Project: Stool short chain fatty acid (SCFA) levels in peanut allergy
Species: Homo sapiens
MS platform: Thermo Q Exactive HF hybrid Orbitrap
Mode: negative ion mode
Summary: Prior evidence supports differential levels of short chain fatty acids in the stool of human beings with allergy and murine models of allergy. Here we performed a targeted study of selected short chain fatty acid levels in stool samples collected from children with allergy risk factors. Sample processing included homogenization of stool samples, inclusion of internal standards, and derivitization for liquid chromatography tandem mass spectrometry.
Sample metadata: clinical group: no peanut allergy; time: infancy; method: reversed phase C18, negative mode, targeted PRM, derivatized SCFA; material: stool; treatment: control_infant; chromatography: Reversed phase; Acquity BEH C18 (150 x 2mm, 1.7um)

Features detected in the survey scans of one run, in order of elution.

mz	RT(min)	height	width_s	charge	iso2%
185.0420	4.44	1.8e4	67	-	-
171.0188	4.44	1.5e4	7	-	-
216.8686	4.44	9.9e3	8	-	-
219.9303	4.44	8.4e3	2	-	-
226.8994	4.44	9.4e3	1	-	-
310.8867	4.44	8.0e3	8	-	-
224.9023	4.44	7.8e3	4	-	-
355.8928	4.44	6.1e3	2	-	-
216.8710	4.45	7.1e3	2	-	-
380.0705	4.45	1.6e4	14	-	-
226.8985	4.46	1.2e4	2	-	-
348.0597	4.46	1.1e4	13	-	-
191.9303	4.46	8.8e3	4	-	-
215.0664	4.46	6.8e3	3	-	-
359.8520	4.46	1.0e4	2	-	-
250.9150	4.46	9.2e3	6	-	-
365.8483	4.46	8.4e3	3	-	-
239.9343	4.46	7.2e3	4	-	-
384.8617	4.46	6.3e3	2	-	-
387.8751	4.47	1.2e4	25	-	-
172.8290	4.47	9.2e3	11	-	-
373.9044	4.47	8.2e3	8	-	-
213.8866	4.47	8.0e3	5	-	-
319.8882	4.47	7.4e3	6	-	-
161.8928	4.47	7.2e3	5	-	-
265.0300	4.48	2.0e4	65	-	-
312.8842	4.48	9.0e3	8	-	-
269.8444	4.48	7.8e3	3	-	-
164.8943	4.48	7.6e3	3	-	-
181.0154	4.48	1.1e4	24	-	-
189.0290	4.48	8.2e3	16	-	-
266.8817	4.48	7.9e3	3	-	-
174.9150	4.48	7.8e3	3	-	-
286.9692	4.48	1.5e4	47	-	-
239.1281	4.48	8.9e3	2	-	-
168.9467	4.48	7.7e3	3	-	-
174.9962	4.49	1.8e4	8	-	-
164.0453	4.49	9.9e3	10	-	-
184.8886	4.49	9.8e3	10	-	-
191.9304	4.49	8.6e3	2	-	-
183.9134	4.49	7.6e3	2	-	-
271.9066	4.49	7.1e3	4	-	-
227.0528	4.49	6.9e3	3	-	-
226.8992	4.49	1.1e4	4	-	-
456.8780	4.49	9.4e3	3	-	-
159.0843	4.49	9.0e3	4	-	-
458.8609	4.49	7.5e3	2	-	-
229.9364	4.49	7.5e3	2	-	-
341.9049	4.50	1.1e4	33	-	-
151.0387	4.50	8.7e3	2	-	-
240.8863	4.50	6.6e3	2	-	-
386.8615	4.50	1.1e4	6	-	-
165.9294	4.50	8.0e3	6	-	-
162.9070	4.51	8.5e3	8	-	-
216.8696	4.51	7.7e3	2	-	-
200.9395	4.51	1.3e4	44	-	-
269.9055	4.51	8.8e3	17	-	-
464.8682	4.51	7.4e3	3	-	-
193.9256	4.51	6.7e3	2	-	-
183.0263	4.51	1.8e4	46	-	-
289.0232	4.51	1.2e4	3	-	-
388.8732	4.51	1.2e4	11	-	-
168.8350	4.51	1.0e4	49	-	-
238.8798	4.51	7.4e3	3	-	-
283.9462	4.51	7.2e3	5	-	-
351.9004	4.52	1.7e4	50	-	-
187.8877	4.52	1.1e4	18	-	-
194.9263	4.52	6.5e3	3	-	-
417.9242	4.52	6.5e3	2	-	-
308.9112	4.52	8.9e3	7	-	-
326.0987	4.52	8.7e3	3	-	-
219.9303	4.52	8.5e3	4	-	-
239.1280	4.52	8.5e3	3	-	-
192.0655	4.52	8.5e3	6	-	-
187.9103	4.52	8.2e3	9	-	-
332.9154	4.52	7.9e3	3	-	-
207.0501	4.52	7.8e3	4	-	-
198.8842	4.53	1.2e4	6	-	-
164.8349	4.53	1.1e4	49	-	-
379.9210	4.53	9.9e3	2	-	-
191.9299	4.53	8.2e3	1	-	-
266.0889	4.53	2.0e4	4	-	-
320.9030	4.53	1.9e4	56	-	-
259.0131	4.53	1.3e4	52	-	-
259.9087	4.53	7.8e3	2	-	-
174.0008	4.54	1.4e4	37	-	-
242.8739	4.54	7.3e3	3	-	-
184.8960	4.54	6.5e3	2	-	-
327.0005	4.54	6.6e3	3	-	-
220.9230	4.55	9.2e3	15	-	-
359.8518	4.55	8.7e3	15	-	-
158.8917	4.55	8.3e3	6	-	-
355.8604	4.55	6.5e3	2	-	-
282.9529	4.56	9.9e3	12	-	-
456.8780	4.56	7.2e3	2	-	-
423.8422	4.56	1.0e4	33	-	-
305.9170	4.57	1.5e4	61	-	-
464.8682	4.57	7.9e3	3	-	-
458.8610	4.57	7.6e3	3	-	-
191.9301	4.57	6.7e3	4	-	-
